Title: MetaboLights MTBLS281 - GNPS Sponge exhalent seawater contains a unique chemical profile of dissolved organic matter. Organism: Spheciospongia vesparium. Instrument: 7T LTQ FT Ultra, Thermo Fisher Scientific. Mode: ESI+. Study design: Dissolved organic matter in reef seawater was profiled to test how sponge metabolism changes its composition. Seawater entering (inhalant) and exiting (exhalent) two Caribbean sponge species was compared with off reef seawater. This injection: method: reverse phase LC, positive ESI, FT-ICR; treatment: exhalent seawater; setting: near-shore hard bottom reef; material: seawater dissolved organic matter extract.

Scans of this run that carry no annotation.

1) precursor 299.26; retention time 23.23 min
mass,INTENSITY
253.1184,100
281.1460,84
235.1528,19
271.0722,13
217.2567,10
282.1455,9
263.1125,7
266.9868,7
245.2182,5
243.0869,4
168.9531,3
211.1397,3
183.0188,3

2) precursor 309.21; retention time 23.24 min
mass,INTENSITY
291.1550,100
253.0773,65
277.0009,56
221.1720,47
292.0139,21
263.0726,18
273.1431,12
267.0963,9
231.1080,8
161.0922,8
193.0354,7
290.2219,7
249.2203,6
255.0662,6
281.0903,6
115.0071,5
179.0363,5
175.1560,4
155.0108,4
264.9871,4
209.0213,4
163.0284,4
181.0565,4
263.8946,3
268.1099,3

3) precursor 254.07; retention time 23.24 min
mass,INTENSITY
236.0742,100
235.1187,62
208.1910,29
148.0883,25
102.0011,23
161.9871,18
87.9064,17
225.1465,16
237.2353,15
210.0778,15
207.1915,13
211.0845,12
130.0244,12
195.1697,12
180.0343,12
179.1981,11
147.1572,11
200.1750,10
160.9770,10
226.2576,9
170.1270,8
112.9336,7
212.1220,7
172.1891,6
193.0602,6
166.1686,6
198.0759,6
220.0822,6

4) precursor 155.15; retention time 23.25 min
mass,INTENSITY
72.9152,100
113.8698,25
136.9985,15
113.0038,6
127.1020,6
109.1210,6
94.8987,4
138.1013,3

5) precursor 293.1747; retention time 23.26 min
mass,INTENSITY
275.1183,100
148.9185,53
166.9994,28
219.1064,25
261.2501,15
276.0906,15
220.1759,14
265.1980,11
274.2558,11
247.1954,10
257.1098,9
236.9753,6
230.2253,5
233.1414,5
247.9959,3

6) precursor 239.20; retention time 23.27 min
mass,INTENSITY
221.0614,100
197.1275,22
192.9933,13
179.0090,12
203.2467,10
210.9938,8
194.0114,8
222.1347,7
207.0239,6
183.0905,5
195.0451,5
165.0678,4
224.1445,4
174.9235,3
137.1329,3
151.1534,3

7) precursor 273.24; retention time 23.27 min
mass,INTENSITY
255.0527,100
230.9657,26
245.1720,24
256.0117,20
227.2385,19
217.1725,13
214.1387,12
203.1984,11
258.0784,10
114.0999,10
237.0153,9
229.0859,8
189.1319,7
219.1057,7
190.9962,7
181.0473,6
195.9772,5
159.1403,5
161.1452,5
228.0470,5
211.1984,5
205.1186,5
153.1258,4
241.0263,4
259.2937,4
160.0034,4
174.1248,4
216.1352,3

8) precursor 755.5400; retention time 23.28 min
mass,INTENSITY
696.3478,100
737.3333,41
710.6639,14
719.0457,11
738.3033,10
702.5237,9
499.2534,9
736.5773,9
345.2613,8
709.4027,8
720.1393,8
572.5180,8
673.0020,7
496.8372,7
586.0914,7
616.4341,7
653.2829,5
694.3005,5
383.1411,5
701.3428,5
598.7817,5
365.1885,5
619.2567,5
711.3881,4
628.5347,4
623.2507,4
495.2551,4
695.2270,4

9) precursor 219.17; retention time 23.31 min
mass,INTENSITY
201.0320,100
203.0366,78
177.0650,38
191.0543,31
161.0916,29
135.0069,28
163.1899,27
147.0305,24
121.0156,20
159.0681,20
149.1067,19
173.0358,17
175.0475,12
202.1625,10
123.0706,8
97.0425,8
145.0918,7
182.9429,7
177.9952,6
189.0736,6
169.0654,5
175.9758,5
106.9218,5
137.1534,4
139.0113,4
108.9476,3
162.2015,3

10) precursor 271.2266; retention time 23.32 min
mass,INTENSITY
253.1187,100
235.1471,61
217.1153,18
254.0848,13
196.9989,8
211.0582,6
243.0478,5
183.1008,5
229.1497,5
169.1040,4
151.0456,4
224.9859,4
96.9764,3
157.0946,3
227.1484,3
149.1188,3

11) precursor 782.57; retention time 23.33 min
mass,INTENSITY
764.5966,100
773.3023,61
752.8668,53
500.1634,39
765.3649,38
747.4250,37
702.3241,36
710.4097,34
720.4692,33
639.9847,27
540.4041,27
227.2523,27
480.4238,26
576.6428,25
584.1146,24
705.2578,22
655.7259,20
298.1148,20
605.0657,17
496.3199,15
680.4493,13
662.2812,13
532.0861,12
423.2808,8
491.4167,4
272.0000,3

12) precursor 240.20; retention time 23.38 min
mass,INTENSITY
208.0708,100
158.0772,12
222.0270,9
225.9872,5

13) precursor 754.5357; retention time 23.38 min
mass,INTENSITY
695.4509,100
571.2556,23
736.0947,10
694.9133,8
549.5435,7
718.3766,5
736.8853,4
439.2625,4
719.2094,4
569.4716,3

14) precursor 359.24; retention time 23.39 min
mass,INTENSITY
341.1530,100
285.2187,16
323.1765,15
344.2010,15
313.2266,14
327.2469,12
315.2763,10
342.3877,9
288.0620,8
251.1492,8
314.1905,8
341.8842,6
340.2780,6
299.3032,6
316.1359,6
232.1047,6
301.2388,6
172.9580,5
243.2195,5
233.2799,5
331.3598,5
295.3114,5
190.1312,4
265.2606,4
268.2633,4
329.2774,4
190.8608,4
318.1549,4

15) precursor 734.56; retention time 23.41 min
mass,INTENSITY
716.2795,100
690.3230,74
421.3729,67
678.1706,66
479.5338,54
379.0820,53
447.0418,52
607.6449,52
436.1458,50
636.3320,47
671.2463,42
502.5013,38
715.5367,38
519.0879,35
414.2206,34
326.0326,28
539.6122,27
654.0571,26
462.2303,25
635.6145,25
702.7377,20
461.2847,20
476.5685,20
478.2823,18
497.0730,17
640.1586,16
606.4573,15
698.0380,15

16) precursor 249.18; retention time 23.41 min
mass,INTENSITY
193.0702,100
231.0948,16
207.0359,4
220.0602,4
189.2424,3

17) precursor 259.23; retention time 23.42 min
mass,INTENSITY
241.0444,100
217.0717,27
231.1175,23
242.1063,20
215.2266,12
199.1349,12
146.8874,11
203.1394,10
213.1252,10
184.9917,7
190.9465,7
197.9882,6
160.9257,6
214.1987,6
128.9800,6
229.2089,6
204.1195,5
201.0997,5
245.2072,5
240.1724,4
216.2048,4
121.0030,4
190.1179,3
200.0758,3
217.7740,3
171.2205,3

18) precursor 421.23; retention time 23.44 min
mass,INTENSITY
321.1446,100
403.0174,22
147.0038,18
221.1195,8
202.9776,7
322.0570,4
377.2384,4
375.2365,3
361.3152,3
404.3615,3

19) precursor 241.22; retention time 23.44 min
mass,INTENSITY
209.0906,100
191.1403,37
223.0802,17
158.0985,7
159.1615,5
157.0474,4
213.1516,4
177.1405,4
199.1546,4
195.1250,4
108.9984,3
140.9410,3
135.0204,3

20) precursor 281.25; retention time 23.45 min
mass,INTENSITY
263.1460,100
245.1625,16
235.0283,10
264.0162,10
239.0992,9
249.1083,8
179.2330,5
253.1971,4
138.9665,4
210.9971,4
222.9970,4
220.9548,4
236.1336,4
153.1206,4
167.1404,4
183.1512,3
177.1178,3
193.1138,3
196.9251,3

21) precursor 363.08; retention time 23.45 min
mass,INTENSITY
345.0271,100
230.2006,43
235.1505,30
344.2870,26
217.0550,11
218.1679,9
236.1982,9
305.2304,7
327.1060,7
149.1264,7
303.1514,6
156.1209,6
321.3106,6
316.9092,5
306.9946,5
318.3062,5
331.2638,4
290.2301,4
335.2398,4
293.2607,4
250.0827,4
175.2112,3
221.0887,3
279.0192,3
207.0893,3
264.2007,3
163.1082,3
193.2017,3

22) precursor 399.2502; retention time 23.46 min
mass,INTENSITY
300.0190,100
299.0930,48
199.0828,26
382.1121,19
383.1045,15
200.0180,14
355.1893,7
356.2222,4
372.2629,4
337.2416,3

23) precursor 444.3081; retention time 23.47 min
mass,INTENSITY
399.1241,100
427.1286,26
426.3113,26
425.1003,8
415.4081,6
271.1408,4
317.3521,3
408.0692,3
421.0348,3

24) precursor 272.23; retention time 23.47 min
mass,INTENSITY
254.0786,100
236.1747,69
218.1920,20
255.1492,10
229.9643,7
244.1317,7
228.0604,6
158.0636,5
198.1095,5
231.2026,5
212.0048,4
226.0394,3
202.1544,3
227.1512,3
170.1365,3
134.0353,3

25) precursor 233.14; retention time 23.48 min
mass,INTENSITY
205.0703,100
215.1179,27
191.0067,16
216.0962,9
204.0857,7
173.0657,7
177.1043,6
189.2360,4
187.2361,4
218.0313,4
190.0817,3

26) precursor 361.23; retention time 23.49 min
mass,INTENSITY
343.1025,100
249.0885,61
342.0985,12
315.2287,12
301.2016,12
325.2286,12
263.1442,11
344.3917,10
234.2101,10
343.8705,8
248.0791,8
305.1676,8
329.0593,8
290.9301,7
303.1086,6
232.9589,6
279.1862,5
297.1313,5
227.1695,5
332.6876,5
286.9692,5
299.3303,5
192.1601,5
316.0020,5
215.1725,5
205.1736,5
317.1741,4
241.1808,4

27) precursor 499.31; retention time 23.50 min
mass,INTENSITY
481.0438,100
399.0090,44
455.0964,32
371.2401,19
386.9795,19
349.2835,15
463.1658,14
451.4591,13
439.2832,11
456.1589,10
453.2258,9
481.7314,9
469.3935,8
302.1225,8
441.2217,7
454.1524,6
298.9221,6
380.9212,6
445.3848,6
477.7699,5
368.0611,5
237.2684,5
457.5617,5
417.9573,5
429.5134,5
308.2509,5
163.9916,5
472.1975,4

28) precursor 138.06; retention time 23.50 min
mass,INTENSITY
95.8882,100
96.8905,54
120.0576,28
94.9277,16
110.0676,13
81.8866,7
68.9764,7
121.1393,6
116.9541,5
93.9505,5

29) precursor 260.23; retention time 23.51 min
mass,INTENSITY
242.0173,100
243.2426,38
200.0875,30
214.0764,23
218.0585,22
218.9898,18
204.0321,16
232.0856,15
156.0233,13
215.1790,13
161.0400,11
201.0306,10
148.1091,10
138.1163,9
176.0766,8
174.1539,8
233.2644,8
243.9695,7
216.1748,7
189.1829,7
186.1247,7
229.1425,6
201.7585,5
229.7480,5
187.2328,5
174.9322,4
246.2066,4
160.0391,4

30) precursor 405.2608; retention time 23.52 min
mass,INTENSITY
387.1385,100
293.1557,65
369.3435,12
359.2805,12
388.1325,10
361.2067,10
279.1629,8
183.1108,7
376.2619,7
346.2010,6
360.0209,6
349.1829,6
302.9844,6
335.0489,5
276.9859,5
205.0109,5
342.8143,5
265.1181,5
323.2753,4
291.2125,4
331.1040,4
347.2970,4
374.8851,4
288.9755,4
275.1785,4
395.8111,4
246.1839,4
351.3525,3

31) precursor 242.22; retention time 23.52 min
mass,INTENSITY
210.1491,100
192.0523,47
224.1604,15
209.2452,8
200.1775,5
225.2370,4
172.1661,3

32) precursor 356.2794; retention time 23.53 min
mass,INTENSITY
226.9919,100
338.2032,44
339.0749,42
313.9470,7
282.1692,6
310.0585,5
279.1899,4
337.3191,4
313.0963,3
300.2437,3
296.1864,3

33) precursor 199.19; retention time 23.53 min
mass,INTENSITY
181.1136,100
157.0854,26
96.8732,24
171.0797,23
84.1023,19
153.0513,18
98.1365,18
122.0600,18
121.0422,17
82.9580,17
182.0606,17
106.8766,15
68.9390,13
164.1058,12
99.8580,12
85.9408,11
163.1173,11
108.9200,10
110.9244,9
167.1464,9
155.0687,9
80.9813,8
114.9326,8
69.9739,8
125.0100,7
72.0687,7
136.1739,7
93.1125,7

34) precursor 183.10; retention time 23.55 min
mass,INTENSITY
165.0036,100
94.9365,34
88.8979,33
120.9628,27
141.8954,20
101.0800,6
166.0213,5
140.9438,5
147.0263,4
155.1304,4
109.0636,3

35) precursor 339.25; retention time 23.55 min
mass,INTENSITY
321.1590,100
293.0949,26
303.1754,13
322.1226,13
227.1656,12
193.0092,12
312.2427,11
324.0818,9
270.8852,7
265.1318,7
208.0682,6
258.0785,6
295.2639,6
181.2283,5
250.2196,5
218.1863,5
268.9442,5
159.1363,4
277.0442,4
284.1633,4
146.0468,4
215.2036,4
283.1522,4
324.8502,4
282.2044,4
222.1628,4
329.7000,3
279.1566,3

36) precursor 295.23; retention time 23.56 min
mass,INTENSITY
277.0540,100
259.0150,16
249.0430,14
221.1342,9
267.1901,7
248.1400,6
278.0276,6
253.0044,5
251.1494,5
235.1468,4
241.2311,4
164.9854,4
239.1468,4
193.0527,3
223.2251,3

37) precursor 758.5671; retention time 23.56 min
mass,INTENSITY
740.1793,100
741.2343,57
630.9207,30
746.7974,25
722.0628,24
678.1316,23
734.2258,20
598.6553,19
672.6385,17
570.2618,17
555.8062,16
613.5313,15
578.7814,14
497.4350,14
701.5352,11
456.4357,11
373.2346,11
460.2005,10
555.2537,10
375.4088,9
588.1195,8
547.2053,8
594.6522,7
479.2445,7
505.9579,7
481.1999,7
516.2546,6
693.9552,6

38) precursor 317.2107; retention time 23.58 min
mass,INTENSITY
299.1444,100
257.1511,31
275.1396,26
271.1466,20
281.1564,15
239.1051,8
215.0866,7
289.1020,7
229.1628,7
253.1898,7
243.2896,6
201.1757,6
211.0415,5
300.0946,5
213.2012,4
197.1553,4
247.2958,4
173.1617,4
199.1732,3
187.1107,3
189.1076,3

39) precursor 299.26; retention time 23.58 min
mass,INTENSITY
281.1865,100
267.1372,17
263.1675,11
253.2454,11
271.0892,10
282.0235,8
239.2104,7
253.9602,5
217.1369,4
239.9495,4
257.2740,3
249.2455,3
203.1906,3

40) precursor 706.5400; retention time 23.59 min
mass,INTENSITY
688.2017,100
673.9883,75
689.4001,75
670.0984,68
635.3942,67
579.2956,66
378.2627,49
591.0486,48
687.6440,43
392.2156,42
683.1057,42
238.0890,34
662.5750,31
338.2349,30
399.0105,27
619.2319,26
624.9113,26
618.2565,25
668.4161,23
560.5056,22
319.1184,22
663.6076,18
605.1130,17
488.2987,17
524.3384,17
364.1073,16
679.2828,16
362.2503,15

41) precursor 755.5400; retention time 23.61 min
mass,INTENSITY
696.2734,100
695.2991,17
737.4495,9
572.2783,8
498.2315,7
571.5651,6
712.2522,6
619.2667,6
705.6599,5
736.8970,5
709.3159,4
424.0562,4
496.5746,4
674.1600,3
567.3350,3
713.9864,3
572.8480,3

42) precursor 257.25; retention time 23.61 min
mass,INTENSITY
239.0627,100
240.0981,16
213.2326,10
197.1184,10
215.1534,9
214.2448,7
221.1460,7
199.0087,7
224.9712,6
144.9979,6
229.0527,5
216.0032,5
197.9746,5
200.8968,4
242.0466,3
187.0317,3
160.1898,3

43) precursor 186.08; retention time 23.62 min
mass,INTENSITY
168.0486,100
144.0000,26
125.9926,24
126.9102,7
59.8912,7
139.9557,6
138.0011,6
141.8683,5
158.1637,5
84.0672,4
116.0432,3

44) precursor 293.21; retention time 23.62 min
mass,INTENSITY
275.1204,100
247.1534,53
220.1492,45
219.1638,22
261.1037,18
276.2194,17
148.9143,13
237.1216,12
265.0157,12
229.1965,9
231.2173,9
257.1001,7
265.9383,6
252.0269,6
278.2665,6
239.0599,6
211.1059,5
223.1611,5
193.1744,5
248.1683,5
120.9926,5
205.0883,4
272.1993,4
165.0652,4
233.2655,4
217.2771,4
167.0792,4
166.0978,3

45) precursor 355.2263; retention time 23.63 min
mass,INTENSITY
281.1451,100
299.0351,99
337.1042,76
271.0741,42
239.1063,22
313.2452,22
295.2881,13
309.1997,13
253.1151,13
314.2547,9
319.2185,5
175.1094,4
197.1698,4
310.2594,4
249.2612,3
294.7574,3
225.0206,3
297.2336,3

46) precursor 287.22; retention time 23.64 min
mass,INTENSITY
269.1549,100
270.1828,13
241.1537,11
128.1175,11
245.1673,8
213.1239,8
260.1387,7
228.9536,6
259.2621,6
230.9109,6
227.1026,5
242.0382,5
141.9659,4
223.1559,4
243.2526,4
251.0547,4
184.1849,4
215.0141,3
244.0360,3

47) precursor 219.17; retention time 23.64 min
mass,INTENSITY
203.0944,100
201.0088,77
191.0643,29
177.1761,28
159.0985,21
161.1183,19
149.0034,16
202.0287,15
163.0470,12
135.0100,11
145.1596,11
173.0665,10
204.1462,9
176.0987,8
187.0007,8
174.1173,8
160.0225,7
121.0402,7
146.9309,7
133.1390,5
136.1031,4
106.9815,4
177.8865,3
157.1197,3
185.2073,3
118.8876,3
127.0489,3

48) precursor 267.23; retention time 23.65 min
mass,INTENSITY
249.1197,100
231.2236,38
239.2424,14
211.0752,12
250.0158,10
160.9762,9
209.1798,9
235.2391,8
207.0258,8
223.1753,5
190.9579,5
221.0247,5
108.9173,5
225.2494,5
167.1609,4
123.1276,4
171.0382,4
121.0007,3
185.0068,3
203.0229,3
222.2616,3
126.9204,3
95.0525,3

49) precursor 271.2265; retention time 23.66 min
mass,INTENSITY
235.1577,100
253.0843,86
217.1570,21
183.1518,8
243.1207,7
169.0161,6
196.9542,5
156.9607,5
125.0042,4
142.9312,4
229.0078,4
110.9939,3
170.9940,3

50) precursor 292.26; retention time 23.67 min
mass,INTENSITY
219.1075,100
274.1064,39
275.2070,11
264.2038,10
250.2688,8
260.2593,5
265.1792,4
231.0105,4
249.1507,4
246.0986,4
255.9783,4
218.1934,3
248.0933,3

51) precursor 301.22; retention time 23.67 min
mass,INTENSITY
283.1158,100
284.1429,23
255.2841,11
241.2291,11
265.1929,11
269.3260,10
245.1921,9
258.1880,8
233.0244,8
273.1108,6
257.2309,6
198.9381,6
171.1156,5
133.0011,5
285.2379,5
242.1157,5
227.0739,5
229.1339,5
243.2844,4
215.0067,4
286.1091,4
256.2850,4
221.1859,3
260.1631,3
175.9625,3
